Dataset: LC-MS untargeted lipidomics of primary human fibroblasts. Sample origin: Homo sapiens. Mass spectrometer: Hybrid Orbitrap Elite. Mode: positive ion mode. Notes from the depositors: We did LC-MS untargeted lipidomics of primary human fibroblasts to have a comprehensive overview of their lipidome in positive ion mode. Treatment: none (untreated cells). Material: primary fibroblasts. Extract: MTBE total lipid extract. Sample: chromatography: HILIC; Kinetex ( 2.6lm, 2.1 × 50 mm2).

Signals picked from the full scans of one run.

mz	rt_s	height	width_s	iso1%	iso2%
210.185	395	6.8e3	24	-	-
313.882	395	4.7e3	12	-	-
238.217	395	4.3e3	9	-	-
450.321	396	6.5e3	7	-	-
304.300	396	5.6e3	12	-	-
442.352	396	5.3e3	18	-	-
352.306	396	4.8e3	21	-	-
289.085	396	3.8e3	9	-	-
388.254	397	8.2e3	11	-	-
300.202	397	6.2e3	23	-	-
414.321	397	5.8e3	17	-	-
237.185	397	5.0e3	7	-	-
244.191	397	4.0e3	21	-	-
271.917	397	3.6e3	8	-	-
204.123	397	3.0e3	10	-	-
224.128	398	1.6e4	45	-	-
664.623	398	7.3e3	27	-	-
400.350	398	4.8e3	19	-	-
524.371	400	7.9e3	7	-	-
369.125	400	6.3e3	30	-	-
222.113	400	4.7e3	12	-	-
400.342	400	4.6e3	10	-	-
224.186	401	5.2e3	7	-	-
255.159	402	1.1e4	6	-	-
223.989	402	7.3e3	19	-	-
456.332	402	3.5e3	11	-	-
398.363	403	5.1e3	8	-	-
522.355	404	7.9e3	6	-	-
308.207	404	6.2e3	8	-	-
326.378	404	6.1e3	15	-	-
331.168	404	4.0e3	21	-	-
282.191	404	3.6e3	4	-	-
458.384	404	3.4e3	7	-	-
427.316	404	5.1e3	7	-	-
262.074	404	5.0e3	4	-	-
341.924	404	3.9e3	7	-	-
297.243	405	8.3e3	11	-	-
261.131	405	7.7e3	16	-	-
385.061	405	7.1e3	22	-	-
402.094	405	5.7e3	7	-	-
